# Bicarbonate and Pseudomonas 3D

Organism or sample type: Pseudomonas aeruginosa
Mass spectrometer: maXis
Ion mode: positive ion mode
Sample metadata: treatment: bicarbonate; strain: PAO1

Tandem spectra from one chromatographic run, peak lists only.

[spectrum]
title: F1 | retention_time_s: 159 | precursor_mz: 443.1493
peak,peak_mz,RA
1,141.0639,6
2,152.0538,12
3,195.1106,5
4,197.0563,6
5,199.1013,6
6,201.8257,6
7,207.0867,6
8,213.0300,8
9,233.0680,100
10,234.0753,13
11,234.8758,5
12,284.1297,5
13,320.0338,6
14,321.1264,6
15,324.7808,7
16,327.1638,5
17,330.8594,5
18,332.2239,6
19,337.1258,6
20,344.1771,6
21,421.1803,6
22,433.6937,5

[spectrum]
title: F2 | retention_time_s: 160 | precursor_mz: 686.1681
peak,peak_mz,RA
1,95.0847,14
2,139.0548,14
3,256.9522,16
4,317.1564,13
5,384.8795,15
6,402.9551,12
7,430.0874,18
8,451.9089,12
9,458.8356,13
10,461.0692,40
11,463.0905,14
12,467.6960,15
13,475.0990,15
14,476.0921,100
15,476.5717,13
16,477.0995,33
17,478.1526,12
18,480.1062,19
19,494.9272,13
20,522.8696,12
21,586.7916,12
22,611.1680,13

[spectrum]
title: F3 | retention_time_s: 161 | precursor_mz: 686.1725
peak,peak_mz,RA
1,141.1016,7
2,158.0469,11
3,185.0887,7
4,307.2137,8
5,312.0370,9
6,325.7916,8
7,331.1161,7
8,332.0753,8
9,375.1496,8
10,387.1914,7
11,424.9333,7
12,440.5048,9
13,459.0654,15
14,461.0668,8
15,474.1071,7
16,476.0912,100
17,476.1866,10
18,477.1000,23
19,478.0934,11
20,493.0361,7
21,579.3038,7
22,608.7328,10

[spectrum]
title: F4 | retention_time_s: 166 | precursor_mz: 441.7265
peak,peak_mz,RA
1,140.1047,11
2,173.0853,12
3,180.0796,15
4,213.1636,14
5,215.1443,12
6,231.1076,12
7,232.7605,12
8,233.0669,100
9,234.0723,21
10,242.1252,13
11,252.0878,12
12,254.1656,14
13,255.1439,14
14,266.1624,14
15,299.1532,13
16,303.1512,12
17,311.1662,13
18,316.6718,12
19,326.6644,15
20,338.8473,12
21,381.1763,11
22,406.6708,13

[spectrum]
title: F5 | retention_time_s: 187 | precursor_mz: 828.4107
peak,peak_mz,RA
1,86.0909,17
2,101.0726,15
3,228.1464,14
4,242.1526,66
5,258.1070,16
6,276.1171,21
7,312.1600,13
8,313.1512,15
9,341.2221,17
10,453.1901,17
11,488.1993,100
12,488.2530,17
13,489.1983,44
14,554.3149,13
15,587.2715,26
16,588.3526,20
17,636.6221,14
18,671.2195,16
19,736.3430,14
20,763.6802,15
21,790.2077,15
22,828.4030,65

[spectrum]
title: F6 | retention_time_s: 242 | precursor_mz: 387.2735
peak,peak_mz,RA
1,53.9763,9
2,97.0682,11
3,120.0769,10
4,123.9479,10
5,131.9312,10
6,147.1027,8
7,178.1189,29
8,179.1445,8
9,205.1323,100
10,206.1319,10
11,208.0920,8
12,224.0948,9
13,231.0169,10
14,250.1568,10
15,265.2000,10
16,276.0032,11
17,285.9891,10
18,297.1281,8
19,304.8702,11
20,321.1943,9
21,341.2408,10
22,368.1488,8

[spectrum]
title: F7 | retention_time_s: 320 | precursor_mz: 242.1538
peak,peak_mz,RA
1,91.0520,14
2,103.0408,16
3,105.0692,17
4,128.0445,14
5,135.0432,16
6,136.9272,16
7,159.0650,30
8,167.0688,13
9,168.0813,29
10,172.0742,37
11,182.1181,13
12,184.0747,100
13,185.0808,43
14,186.0927,17
15,191.9474,17
16,193.0722,22
17,193.0947,16
18,194.0829,48
19,195.0867,33
20,198.0906,20
21,227.0831,15
22,242.1573,35

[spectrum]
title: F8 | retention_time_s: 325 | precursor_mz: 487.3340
peak,peak_mz,RA
1,101.0567,6
2,136.9299,6
3,194.9272,6
4,236.9458,6
5,242.9190,8
6,243.1515,6
7,244.1698,100
8,245.1718,30
9,246.1830,12
10,247.1633,5
11,248.8725,5
12,263.1806,6
13,271.0751,6
14,274.1437,5
15,284.8807,5
16,285.1593,6
17,324.8990,7
18,328.0633,7
19,331.1235,6
20,336.8777,7
21,424.1923,6
22,425.1549,5

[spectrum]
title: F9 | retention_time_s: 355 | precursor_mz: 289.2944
peak,peak_mz,RA
1,88.0715,58
2,102.0887,35
3,106.0841,32
4,109.0609,28
5,109.0982,37
6,115.9591,28
7,140.0414,30
8,142.0741,31
9,159.0686,34
10,166.0685,27
11,167.9952,30
12,172.0672,36
13,173.0778,71
14,205.0754,53
15,209.9317,36
16,211.0968,29
17,215.0983,31
18,217.1585,28
19,220.1537,29
20,243.1675,27
21,270.2825,100
22,271.2918,27

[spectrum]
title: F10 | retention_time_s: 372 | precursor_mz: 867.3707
peak,peak_mz,RA
1,207.1011,5
2,232.0543,6
3,280.1566,5
4,345.1848,5
5,397.2537,5
6,408.8543,5
7,415.1606,5
8,437.1965,13
9,451.8838,5
10,453.1670,100
11,453.2454,13
12,454.1716,32
13,455.1669,15
14,456.1804,12
15,456.8666,4
16,489.1733,5
17,507.1944,4
18,575.0018,5
19,701.9848,5
20,730.1428,5
21,828.1750,6
22,844.7720,5

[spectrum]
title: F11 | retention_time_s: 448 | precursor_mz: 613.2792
peak,peak_mz,RA
1,113.0554,18
2,155.0105,16
3,174.1461,18
4,193.1222,21
5,216.0640,14
6,247.1228,16
7,250.0405,13
8,298.8404,14
9,301.1412,61
10,302.1397,15
11,313.2464,13
12,333.2087,29
13,333.2378,36
14,333.2721,14
15,335.1269,100
16,335.2215,45
17,336.1305,15
18,337.2027,21
19,339.1437,14
20,471.9532,14
21,511.1685,16
22,537.2165,13

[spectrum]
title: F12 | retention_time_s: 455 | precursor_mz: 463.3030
peak,peak_mz,RA
1,165.0859,10
2,180.1116,12
3,180.1756,11
4,186.0885,12
5,193.0090,16
6,209.0739,21
7,215.0884,10
8,221.1542,10
9,253.1525,14
10,261.2398,12
11,276.0627,12
12,290.0609,11
13,301.1366,11
14,306.8900,10
15,313.7285,10
16,316.1979,11
17,347.2486,10
18,351.1861,11
19,360.6775,12
20,367.2531,11
21,378.1938,11
22,463.3023,100

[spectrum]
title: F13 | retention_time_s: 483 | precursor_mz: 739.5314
peak,peak_mz,RA
1,137.9343,6
2,153.1155,5
3,157.0614,4
4,164.9352,4
5,164.9556,6
6,184.0721,5
7,233.1133,4
8,280.9788,6
9,302.1481,5
10,374.8764,5
11,376.2555,6
12,381.2604,100
13,382.2660,24
14,383.2663,10
15,391.2150,5
16,415.3183,4
17,419.2366,5
18,420.3036,4
19,425.3967,5
20,427.2177,5
21,445.3242,5
22,469.2104,4

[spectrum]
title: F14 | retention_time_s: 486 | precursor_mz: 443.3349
peak,peak_mz,RA
1,122.9849,11
2,140.1071,13
3,140.8941,10
4,141.0286,12
5,142.0597,11
6,143.0874,11
7,149.0986,13
8,157.0864,10
9,161.0879,11
10,176.0558,14
11,187.1526,11
12,193.1223,13
13,203.1950,13
14,223.2195,11
15,254.9585,10
16,261.1404,11
17,269.1739,10
18,348.2755,10
19,357.1566,11
20,397.2698,17
21,400.3661,11
22,443.3347,100

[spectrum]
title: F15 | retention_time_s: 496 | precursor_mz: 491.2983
peak,peak_mz,RA
1,95.0809,15
2,123.0643,16
3,126.0259,17
4,142.9472,20
5,144.1118,19
6,161.1081,22
7,165.1112,17
8,181.1242,16
9,184.0735,15
10,190.0628,15
11,224.0162,18
12,292.1638,17
13,293.1627,19
14,325.1359,17
15,333.2795,20
16,379.1649,19
17,405.1772,16
18,413.3224,72
19,413.3753,19
20,488.3738,24
21,489.4682,16
22,491.2977,100

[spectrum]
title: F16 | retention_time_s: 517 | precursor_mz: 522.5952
peak,peak_mz,RA
1,97.0605,12
2,121.0658,13
3,140.0859,13
4,149.0986,12
5,180.0450,16
6,184.0735,13
7,223.0978,13
8,260.1680,13
9,261.9344,14
10,264.2690,17
11,280.0403,12
12,296.3032,22
13,305.1516,14
14,335.1997,15
15,349.2222,12
16,361.2668,12
17,371.2640,13
18,383.3485,15
19,387.2468,12
20,506.3937,15
21,520.3235,12
22,522.5961,100

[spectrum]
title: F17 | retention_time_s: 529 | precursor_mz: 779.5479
peak,peak_mz,RA
1,120.9652,9
2,146.9824,9
3,169.1047,13
4,184.0853,10
5,245.2360,9
6,291.1794,10
7,303.1894,9
8,314.9340,9
9,347.1785,10
10,367.2115,9
11,381.3899,9
12,382.2289,12
13,383.2742,9
14,414.7560,11
15,421.2677,12
16,423.2721,12
17,437.2491,10
18,489.3715,11
19,615.5058,12
20,693.9820,9
21,775.6216,15
22,779.5497,100

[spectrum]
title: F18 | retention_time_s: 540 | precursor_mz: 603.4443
peak,peak_mz,RA
1,182.8831,13
2,209.0075,12
3,221.1540,13
4,223.1271,24
5,234.1117,18
6,247.1412,12
7,267.2690,13
8,305.2448,12
9,306.2771,16
10,312.2793,13
11,320.2114,13
12,321.2402,11
13,333.1410,14
14,335.2177,13
15,413.9702,13
16,419.3586,14
17,426.2496,13
18,449.7266,13
19,459.3081,17
20,461.3424,12
21,484.4056,13
22,603.4440,100

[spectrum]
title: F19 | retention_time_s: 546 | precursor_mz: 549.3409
peak,peak_mz,RA
1,97.0997,6
2,105.0360,7
3,189.0601,6
4,207.0673,6
5,217.1248,10
6,225.0763,17
7,245.1178,6
8,265.0663,14
9,276.1649,10
10,279.2693,6
11,325.0868,8
12,377.1930,28
13,378.1918,10
14,437.2165,25
15,438.2157,11
16,459.3518,7
17,489.3192,32
18,490.3186,16
19,491.3227,7
20,546.3758,13
21,547.3843,8
22,549.3394,100

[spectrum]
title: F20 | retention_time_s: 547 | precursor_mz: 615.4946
peak,peak_mz,RA
1,97.0585,13
2,111.1131,14
3,147.0802,17
4,171.1063,13
5,243.1549,13
6,251.0854,16
7,251.2303,13
8,269.0957,13
9,270.1011,13
10,275.2017,12
11,317.2454,13
12,319.2667,20
13,321.1519,24
14,321.2432,18
15,333.2760,13
16,334.0966,13
17,361.1424,12
18,363.2874,14
19,431.2885,18
20,554.4083,14
21,613.4195,17
22,615.4982,100

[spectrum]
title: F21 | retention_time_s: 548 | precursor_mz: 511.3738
peak,peak_mz,RA
1,119.0857,20
2,130.9444,23
3,133.0867,18
4,175.1066,25
5,202.1224,64
6,220.1320,29
7,230.1168,41
8,231.0924,21
9,240.2867,18
10,248.1288,100
11,249.1331,27
12,257.2473,34
13,266.1369,61
14,275.2610,27
15,282.3148,19
16,304.1903,18
17,322.1985,24
18,480.4462,18
19,492.5447,25
20,508.5483,79
21,509.5463,64
22,509.5775,34

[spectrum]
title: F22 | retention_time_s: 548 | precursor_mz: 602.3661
peak,peak_mz,RA
1,118.9686,12
2,125.0814,14
3,207.9932,12
4,209.0739,13
5,210.9405,12
6,228.1378,12
7,246.1830,12
8,259.1172,12
9,274.1471,19
10,277.1801,14
11,292.1533,30
12,293.1680,14
13,313.2780,12
14,348.2234,12
15,365.2597,14
16,479.2357,14
17,491.2404,13
18,517.3290,17
19,542.3425,19
20,579.1274,13
21,582.5910,12
22,602.3663,100

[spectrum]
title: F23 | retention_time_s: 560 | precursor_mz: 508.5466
peak,peak_mz,RA
1,48.9576,12
2,111.1130,20
3,124.0840,12
4,131.0309,14
5,158.0895,13
6,164.1067,16
7,166.0912,13
8,182.0831,12
9,201.1656,16
10,203.0306,14
11,225.1809,15
12,254.2824,21
13,268.2940,18
14,284.2950,13
15,286.3254,14
16,287.3152,14
17,309.1897,12
18,381.3121,14
19,449.9001,12
20,475.4272,13
21,492.5504,12
22,508.5440,100

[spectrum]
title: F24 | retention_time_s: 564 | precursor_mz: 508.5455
peak,peak_mz,RA
1,95.0811,8
2,98.1014,7
3,98.1270,8
4,121.0977,7
5,142.9380,9
6,163.1129,7
7,178.1221,7
8,184.0685,7
9,193.2001,7
10,211.1085,10
11,254.2832,9
12,256.2589,9
13,258.2757,12
14,286.2992,7
15,314.1907,8
16,335.2390,7
17,357.3189,7
18,377.1595,9
19,377.2715,9
20,446.4379,7
21,493.5853,7
22,508.5430,100

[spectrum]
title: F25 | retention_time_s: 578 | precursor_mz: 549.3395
peak,peak_mz,RA
1,121.0661,18
2,133.0639,15
3,135.0448,16
4,139.0737,30
5,161.0599,17
6,167.0700,24
7,179.0699,15
8,183.0633,17
9,185.0824,34
10,189.0586,16
11,207.0642,35
12,225.0752,45
13,226.0800,19
14,281.1353,15
15,377.1929,34
16,378.1979,14
17,433.2527,16
18,437.2134,23
19,489.3148,23
20,490.3276,21
21,491.3273,15
22,549.3409,100

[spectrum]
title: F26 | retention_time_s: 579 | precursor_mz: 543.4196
peak,peak_mz,RA
1,82.0738,11
2,110.0599,13
3,133.0657,12
4,139.0726,21
5,165.0808,12
6,167.1149,11
7,184.0680,15
8,189.0528,13
9,206.0868,11
10,222.1516,12
11,225.0744,22
12,235.1349,14
13,255.0854,12
14,258.1278,11
15,258.2764,11
16,264.2673,16
17,266.2796,11
18,301.1402,15
19,316.2297,12
20,453.1481,11
21,486.2804,11
22,543.4204,100

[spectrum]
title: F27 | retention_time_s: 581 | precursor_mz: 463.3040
peak,peak_mz,RA
1,123.0797,15
2,125.0725,14
3,133.0959,13
4,141.0568,15
5,142.9804,15
6,165.1191,13
7,171.1164,21
8,203.1807,15
9,214.2503,14
10,221.1838,17
11,240.1018,15
12,270.2347,14
13,312.8911,14
14,351.1786,40
15,374.2956,13
16,388.2994,13
17,401.3050,17
18,417.3261,17
19,421.1805,17
20,460.3741,17
21,461.3626,15
22,463.3048,100

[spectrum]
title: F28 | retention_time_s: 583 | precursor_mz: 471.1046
peak,peak_mz,RA
1,116.0275,18
2,116.0511,56
3,126.1308,15
4,132.0980,16
5,138.1324,16
6,149.0816,24
7,153.0001,14
8,165.8941,18
9,171.1010,14
10,172.1142,100
11,174.1307,15
12,179.0782,14
13,227.1990,15
14,393.3355,15
15,406.3506,17
16,407.3008,15
17,427.3182,14
18,468.5319,20
19,469.2284,18
20,469.3731,16
21,469.5238,23
22,471.1060,37

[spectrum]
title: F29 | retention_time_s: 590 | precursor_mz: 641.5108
peak,peak_mz,RA
1,101.0708,13
2,131.0833,11
3,183.0583,11
4,234.1480,31
5,234.1829,13
6,260.1620,17
7,280.1538,28
8,281.1569,11
9,283.2630,13
10,292.1519,13
11,302.1371,18
12,320.1497,60
13,340.1735,14
14,341.2963,13
15,477.3163,11
16,528.3279,12
17,532.2758,12
18,584.3969,17
19,612.4474,11
20,639.4468,10
21,639.5522,12
22,641.5103,100

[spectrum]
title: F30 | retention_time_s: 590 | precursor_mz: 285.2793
peak,peak_mz,RA
1,101.0788,13
2,128.0618,10
3,146.0582,42
4,147.0644,22
5,147.0901,12
6,162.0532,11
7,175.0623,75
8,185.9365,12
9,186.0541,100
10,187.0575,25
11,188.0696,40
12,189.0767,16
13,198.0888,16
14,200.0703,15
15,200.1183,10
16,202.0886,14
17,204.0972,10
18,211.0938,11
19,212.0696,24
20,226.0907,10
21,240.1792,10
22,241.1258,10

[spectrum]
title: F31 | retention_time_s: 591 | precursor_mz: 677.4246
peak,peak_mz,RA
1,207.1214,10
2,253.1053,11
3,261.0795,11
4,271.1573,9
5,335.2349,10
6,337.1946,12
7,359.2863,14
8,365.2906,9
9,376.2523,10
10,392.3134,11
11,505.2765,23
12,506.2754,11
13,543.3992,10
14,561.3381,9
15,567.2925,10
16,617.3971,41
17,618.4190,11
18,619.4148,9
19,674.4561,16
20,675.4623,16
21,675.5071,11
22,677.4229,100

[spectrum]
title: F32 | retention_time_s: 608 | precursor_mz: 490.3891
peak,peak_mz,RA
1,104.9911,71
2,105.0644,67
3,124.0846,100
4,139.0737,74
5,163.1404,67
6,167.0695,64
7,202.1200,89
8,220.1342,70
9,242.2474,66
10,246.0927,62
11,248.1331,92
12,263.1047,69
13,318.9575,61
14,329.0507,59
15,375.2318,67
16,389.3853,62
17,391.2861,68
18,391.3923,59
19,487.3589,65
20,488.3608,64
21,488.8218,71
22,490.3928,88

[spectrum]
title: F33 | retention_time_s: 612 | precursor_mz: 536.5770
peak,peak_mz,RA
1,97.0996,8
2,101.0714,6
3,107.0829,6
4,125.0948,7
5,130.0883,7
6,149.0258,6
7,182.0993,8
8,221.1130,6
9,226.0140,6
10,252.2663,9
11,264.2664,14
12,265.2689,6
13,282.3142,6
14,283.2912,6
15,349.3088,6
16,356.7811,6
17,363.7913,8
18,382.8082,7
19,471.0969,7
20,533.4210,6
21,534.5602,7
22,536.5773,100

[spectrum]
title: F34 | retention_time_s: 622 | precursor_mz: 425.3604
peak,peak_mz,RA
1,91.0502,8
2,101.0695,10
3,107.0894,7
4,109.1010,8
5,111.1153,8
6,112.0749,7
7,119.0859,8
8,127.1084,7
9,132.1004,6
10,135.1104,7
11,147.0789,6
12,149.0929,7
13,151.1451,9
14,152.1090,7
15,165.0939,8
16,235.1659,6
17,275.2019,6
18,309.1129,7
19,324.3281,12
20,367.3376,8
21,423.2808,7
22,425.3618,100

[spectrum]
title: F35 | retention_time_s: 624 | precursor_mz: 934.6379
peak,peak_mz,RA
1,415.1745,62
2,416.1782,22
3,471.2382,66
4,527.2987,94
5,528.3015,67
6,563.2273,43
7,581.2393,91
8,582.2424,42
9,583.2422,23
10,583.3657,22
11,637.3011,92
12,638.3055,58
13,639.4240,36
14,675.3505,57
15,693.3631,99
16,694.3647,39
17,731.4154,58
18,749.4271,100
19,750.4242,37
20,787.4782,21
21,805.4916,24
22,934.6420,29

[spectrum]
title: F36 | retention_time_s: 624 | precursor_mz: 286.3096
peak,peak_mz,RA
1,107.0604,10
2,131.0695,9
3,146.0580,46
4,147.0667,25
5,170.0987,9
6,172.1113,9
7,175.0620,100
8,176.0627,19
9,177.1229,9
10,184.0686,9
11,186.0533,62
12,188.0677,20
13,188.1138,9
14,189.0774,8
15,200.0694,15
16,202.0891,13
17,211.1080,8
18,216.1078,9
19,226.1215,9
20,243.1399,8
21,258.1232,8
22,270.2021,10

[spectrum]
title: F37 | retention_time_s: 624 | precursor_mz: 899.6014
peak,peak_mz,RA
1,205.1206,3
2,219.1737,22
3,220.1747,10
4,221.1927,4
5,233.1428,4
6,248.1801,4
7,259.1685,4
8,261.1339,4
9,303.1339,4
10,305.0994,3
11,329.1337,3
12,331.1201,5
13,356.1655,4
14,377.1933,3
15,473.3534,3
16,592.3763,4
17,681.4452,5
18,791.5892,4
19,793.5702,3
20,896.7950,4
21,897.5839,4
22,899.6046,100

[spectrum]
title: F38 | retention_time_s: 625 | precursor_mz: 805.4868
peak,peak_mz,RA
1,149.0563,21
2,219.1744,22
3,229.1596,14
4,415.1769,90
5,416.1792,35
6,417.1783,14
7,471.2382,100
8,472.2414,22
9,527.2985,87
10,528.3033,58
11,529.4174,14
12,563.2294,17
13,564.2303,19
14,565.1304,15
15,581.2323,36
16,583.3765,24
17,619.2945,54
18,637.2990,21
19,675.3506,15
20,676.3582,29
21,731.4097,19
22,733.4097,14

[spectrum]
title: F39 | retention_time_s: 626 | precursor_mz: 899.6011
peak,peak_mz,RA
1,119.0835,7
2,219.1726,34
3,220.1768,7
4,227.2018,6
5,261.1816,6
6,262.1833,5
7,324.0577,5
8,397.1982,6
9,410.2300,5
10,439.2253,5
11,446.2435,7
12,477.3491,7
13,485.3297,6
14,487.7850,7
15,641.3206,7
16,682.4489,7
17,699.2856,5
18,804.5718,6
19,844.5254,6
20,892.3655,6
21,897.6123,8
22,899.6006,100

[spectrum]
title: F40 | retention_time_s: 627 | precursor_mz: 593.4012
peak,peak_mz,RA
1,121.0615,12
2,139.0762,12
3,183.8525,12
4,195.0665,13
5,213.0763,61
6,240.2069,11
7,249.1018,13
8,264.2685,20
9,282.1367,11
10,282.2801,18
11,305.1740,16
12,313.2699,19
13,323.1665,11
14,349.1407,13
15,421.3075,11
16,479.2601,30
17,481.2702,16
18,533.3792,16
19,534.3854,20
20,576.5619,17
21,591.3859,42
22,593.4023,100

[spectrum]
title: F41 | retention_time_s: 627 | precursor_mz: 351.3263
peak,peak_mz,RA
1,93.0642,14
2,98.0934,16
3,99.0783,15
4,105.0665,15
5,111.0439,19
6,125.0037,15
7,137.0953,15
8,137.1349,15
9,184.0715,22
10,186.1805,15
11,203.0903,15
12,208.1467,16
13,209.1201,17
14,235.1230,16
15,252.1827,17
16,264.2659,25
17,264.3109,14
18,265.2761,15
19,284.2941,100
20,284.3413,17
21,333.3087,15
22,349.3105,22

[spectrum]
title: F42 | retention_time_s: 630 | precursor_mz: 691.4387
peak,peak_mz,RA
1,150.0809,4
2,184.0741,4
3,187.0712,5
4,205.0909,7
5,205.1122,4
6,206.0908,6
7,207.0957,7
8,233.0771,8
9,251.0903,27
10,252.0934,6
11,269.1032,18
12,325.1641,6
13,326.1625,5
14,335.3148,4
15,519.2997,6
16,530.1224,4
17,549.4878,4
18,580.3121,4
19,631.4078,12
20,632.4175,6
21,688.4764,17
22,691.4379,100

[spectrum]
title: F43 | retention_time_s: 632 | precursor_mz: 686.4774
peak,peak_mz,RA
1,133.0823,13
2,153.0863,11
3,166.1170,11
4,207.1014,16
5,230.1389,11
6,233.0826,18
7,251.0902,84
8,265.0839,12
9,269.1006,100
10,270.0986,12
11,308.1490,21
12,309.1475,12
13,311.1120,12
14,314.2784,11
15,325.1624,35
16,339.2993,11
17,381.2283,13
18,386.3010,11
19,519.2906,14
20,575.3572,12
21,576.3639,13
22,669.5071,12

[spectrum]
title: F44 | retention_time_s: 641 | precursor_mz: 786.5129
peak,peak_mz,RA
1,107.9654,12
2,120.9872,11
3,184.0743,50
4,185.0757,22
5,216.1432,17
6,282.1803,11
7,300.1619,12
8,311.1169,13
9,319.1817,10
10,352.2567,12
11,364.1684,20
12,365.3061,13
13,419.2581,11
14,420.2436,16
15,554.3386,13
16,615.4901,14
17,616.4991,22
18,617.5132,23
19,674.3715,13
20,784.3535,11
21,784.5665,14
22,786.5136,100

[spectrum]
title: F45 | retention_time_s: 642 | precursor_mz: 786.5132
peak,peak_mz,RA
1,102.9501,10
2,165.1194,9
3,184.0723,42
4,204.8107,8
5,253.2099,8
6,257.1664,9
7,283.1695,8
8,283.2632,9
9,335.2242,9
10,347.2159,8
11,402.2302,10
12,423.2562,10
13,518.4305,8
14,564.4368,8
15,615.4786,10
16,616.5544,10
17,617.5153,14
18,618.5169,11
19,641.9814,9
20,705.5350,8
21,726.4939,11
22,786.5162,100

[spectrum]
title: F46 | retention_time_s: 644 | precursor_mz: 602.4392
peak,peak_mz,RA
1,110.0699,14
2,119.1010,13
3,123.1106,14
4,124.0875,15
5,151.0809,15
6,161.0560,19
7,163.0694,16
8,207.0654,32
9,225.0753,94
10,226.0731,12
11,243.0866,12
12,277.1174,13
13,281.1369,19
14,301.1404,14
15,488.2903,25
16,490.3144,40
17,493.2810,33
18,494.2705,17
19,545.3853,25
20,600.4307,15
21,600.5313,15
22,602.4382,100

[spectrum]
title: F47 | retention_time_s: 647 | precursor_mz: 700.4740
peak,peak_mz,RA
1,96.9566,3
2,124.9966,5
3,146.8497,3
4,164.1448,3
5,184.0721,100
6,185.0717,5
7,201.1289,4
8,219.1487,4
9,228.1406,5
10,256.1255,5
11,274.1419,6
12,276.8129,4
13,283.1189,4
14,302.1390,6
15,320.1464,16
16,385.2620,3
17,419.3458,6
18,528.3406,4
19,640.4548,10
20,641.4492,4
21,697.5102,3
22,700.4747,66

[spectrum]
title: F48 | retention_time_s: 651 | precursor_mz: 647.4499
peak,peak_mz,RA
1,124.0824,11
2,125.0882,12
3,165.1065,9
4,169.1203,11
5,184.8808,11
6,244.1167,10
7,254.2704,10
8,262.2553,20
9,264.2662,64
10,265.1776,10
11,269.2425,15
12,279.1762,9
13,282.1032,10
14,292.2353,9
15,322.3106,9
16,484.4766,10
17,535.3251,17
18,537.3209,9
19,545.4723,11
20,601.6142,11
21,645.5137,11
22,647.4518,100

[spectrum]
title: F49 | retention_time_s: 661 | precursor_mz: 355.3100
peak,peak_mz,RA
1,88.0703,8
2,98.9794,7
3,99.9130,7
4,102.0866,6
5,106.0714,8
6,109.0691,7
7,117.0576,9
8,121.0943,7
9,124.1030,7
10,132.0729,6
11,155.0700,7
12,158.0825,6
13,159.1010,6
14,163.1482,8
15,171.0935,19
16,184.1006,7
17,203.0704,6
18,230.1388,8
19,264.2333,8
20,309.3328,6
21,352.3484,11
22,355.3112,100

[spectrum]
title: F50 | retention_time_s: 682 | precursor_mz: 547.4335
peak,peak_mz,RA
1,123.0423,59
2,123.1270,100
3,183.1308,65
4,184.8916,55
5,189.0584,66
6,192.8324,86
7,298.3434,78
8,303.2379,55
9,313.2149,68
10,355.1760,68
11,364.1137,66
12,371.2871,55
13,407.4411,81
14,431.3091,62
15,485.4965,64
16,499.4464,87
17,501.4453,55
18,503.4147,64
19,526.4566,66
20,528.1516,57
21,545.4316,98
22,545.4717,75

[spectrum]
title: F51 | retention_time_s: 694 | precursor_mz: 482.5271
peak,peak_mz,RA
1,81.0657,19
2,107.0852,16
3,117.0662,15
4,141.0735,17
5,184.8889,15
6,214.2564,15
7,222.0777,17
8,230.2503,16
9,242.2838,15
10,258.2901,15
11,260.1649,15
12,282.3088,31
13,299.1624,15
14,316.9763,15
15,397.2937,15
16,433.0943,15
17,446.3027,15
18,464.5291,15
19,465.2968,15
20,480.5154,18
21,480.5486,19
22,482.5262,100

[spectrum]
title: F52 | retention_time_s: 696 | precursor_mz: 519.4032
peak,peak_mz,RA
1,99.1180,31
2,123.0756,30
3,151.0299,33
4,161.0983,34
5,172.0804,37
6,178.1221,38
7,216.1726,28
8,237.1468,33
9,238.1721,31
10,248.1650,30
11,270.3173,76
12,287.1474,37
13,291.2206,30
14,352.2643,30
15,395.3040,29
16,397.3261,30
17,472.4264,30
18,501.4506,45
19,504.5043,30
20,516.4258,28
21,517.4267,100
22,519.4044,46

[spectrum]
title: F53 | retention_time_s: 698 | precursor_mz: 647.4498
peak,peak_mz,RA
1,81.0667,29
2,101.0758,13
3,121.1162,13
4,149.0660,16
5,153.0519,13
6,165.1628,15
7,191.0783,13
8,193.0511,20
9,199.8008,13
10,211.0585,32
11,229.0712,16
12,235.0697,14
13,292.2209,20
14,313.2747,13
15,345.2371,13
16,363.1815,13
17,379.2285,18
18,519.3496,18
19,535.3229,27
20,630.5155,28
21,631.5101,15
22,647.4494,100

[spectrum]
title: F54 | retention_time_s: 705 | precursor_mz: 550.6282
peak,peak_mz,RA
1,95.0849,13
2,102.0706,10
3,108.0873,11
4,133.1007,10
5,135.0733,13
6,146.9133,13
7,149.1279,13
8,179.1741,19
9,184.0710,13
10,230.1420,10
11,245.0744,11
12,254.2801,10
13,265.2653,10
14,267.1756,12
15,268.3140,12
16,351.2314,11
17,363.1664,10
18,367.4290,12
19,443.3893,10
20,464.5247,21
21,496.9867,10
22,550.6273,100

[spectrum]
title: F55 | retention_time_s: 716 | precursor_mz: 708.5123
peak,peak_mz,RA
1,184.0732,12
2,213.1148,6
3,247.1203,6
4,291.2355,7
5,346.2464,6
6,383.1427,6
7,419.2787,6
8,428.2563,6
9,439.2054,7
10,495.2679,42
11,496.2694,20
12,551.3283,79
13,552.3343,27
14,553.3368,6
15,581.4321,6
16,607.3927,100
17,608.3969,47
18,609.3983,17
19,663.1454,6
20,663.4542,80
21,664.4557,68
22,665.4636,22

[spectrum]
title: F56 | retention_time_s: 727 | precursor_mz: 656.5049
peak,peak_mz,RA
1,123.0909,7
2,125.1327,6
3,133.0673,6
4,162.0634,6
5,166.1145,6
6,179.0677,8
7,179.0969,5
8,180.0714,6
9,190.0547,6
10,197.0781,17
11,197.8080,7
12,207.0656,22
13,225.0752,100
14,226.0803,11
15,243.0895,10
16,265.1228,5
17,317.2066,6
18,374.2425,6
19,402.0706,7
20,467.3341,6
21,544.3828,6
22,611.5380,6

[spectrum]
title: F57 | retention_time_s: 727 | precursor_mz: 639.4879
peak,peak_mz,RA
1,109.0961,12
2,124.0831,15
3,137.0884,13
4,151.0737,14
5,152.0796,13
6,161.0624,16
7,175.1236,14
8,179.0709,26
9,207.0652,35
10,220.1359,14
11,225.0772,100
12,231.0967,12
13,237.1452,13
14,264.1221,14
15,311.3008,12
16,441.3240,13
17,475.0942,12
18,501.4501,13
19,515.4295,12
20,637.4078,12
21,637.5267,15
22,639.4953,13

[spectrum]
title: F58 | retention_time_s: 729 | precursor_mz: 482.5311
peak,peak_mz,RA
1,101.0691,14
2,149.1306,8
3,173.1199,7
4,190.1675,8
5,230.2479,9
6,234.0428,8
7,240.2757,9
8,253.2135,8
9,254.2835,19
10,280.3007,7
11,283.0529,7
12,323.2149,7
13,345.1971,8
14,367.2316,7
15,429.4092,7
16,442.1437,7
17,479.2984,7
18,479.3375,7
19,479.5029,8
20,480.5150,9
21,480.5618,17
22,482.5295,100

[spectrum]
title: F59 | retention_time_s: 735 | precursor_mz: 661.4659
peak,peak_mz,RA
1,133.0642,4
2,179.0703,6
3,189.0517,6
4,207.0638,12
5,225.0750,40
6,226.0793,8
7,243.0848,3
8,326.1375,3
9,337.2024,4
10,377.1913,8
11,434.2583,4
12,489.3189,17
13,490.3245,4
14,546.3841,8
15,549.3449,12
16,550.3528,3
17,551.3239,5
18,601.4443,17
19,602.4502,7
20,658.5006,42
21,659.5070,14
22,661.4656,100

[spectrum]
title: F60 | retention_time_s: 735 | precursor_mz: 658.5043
peak,peak_mz,RA
1,89.0564,7
2,179.0705,11
3,184.0840,7
4,189.0505,7
5,207.0632,22
6,225.0748,100
7,225.1219,6
8,226.0785,27
9,243.0880,11
10,337.1982,19
11,386.2354,6
12,416.2440,6
13,489.3217,17
14,490.3155,7
15,546.3701,9
16,549.3430,11
17,549.3829,7
18,550.3398,7
19,601.4439,17
20,602.4478,11
21,656.4841,6
22,658.5020,60

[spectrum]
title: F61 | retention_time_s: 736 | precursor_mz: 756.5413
peak,peak_mz,RA
1,86.0932,12
2,101.0670,13
3,133.0826,12
4,164.0083,19
5,176.7903,13
6,184.0695,30
7,233.0372,13
8,276.1660,13
9,320.1516,19
10,321.1540,13
11,322.1533,11
12,339.1725,14
13,387.9953,12
14,389.1198,12
15,472.2613,14
16,483.1660,12
17,584.3796,14
18,585.4271,15
19,639.5822,12
20,644.4372,12
21,696.5183,18
22,756.5409,100

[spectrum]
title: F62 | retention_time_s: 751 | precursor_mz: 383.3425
peak,peak_mz,RA
1,83.0873,7
2,95.0829,7
3,107.0832,6
4,113.0936,6
5,133.1029,12
6,137.0954,7
7,158.0372,7
8,158.0828,12
9,159.0835,6
10,171.0898,14
11,172.0970,8
12,182.0967,7
13,187.1231,7
14,194.8334,7
15,223.0980,6
16,233.8051,6
17,247.1606,6
18,253.1180,6
19,253.1560,6
20,290.6947,6
21,326.0005,6
22,383.3420,100

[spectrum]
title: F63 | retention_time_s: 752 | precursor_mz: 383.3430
peak,peak_mz,RA
1,93.0700,8
2,100.0781,7
3,105.0727,8
4,125.0594,10
5,137.0931,9
6,140.0296,8
7,141.0240,7
8,141.0689,7
9,143.9115,8
10,146.0969,8
11,152.0722,8
12,152.1433,8
13,159.0902,12
14,179.1874,8
15,185.1108,8
16,221.1428,9
17,238.1166,7
18,251.1611,7
19,255.1811,7
20,259.1657,7
21,333.2871,8
22,383.3428,100
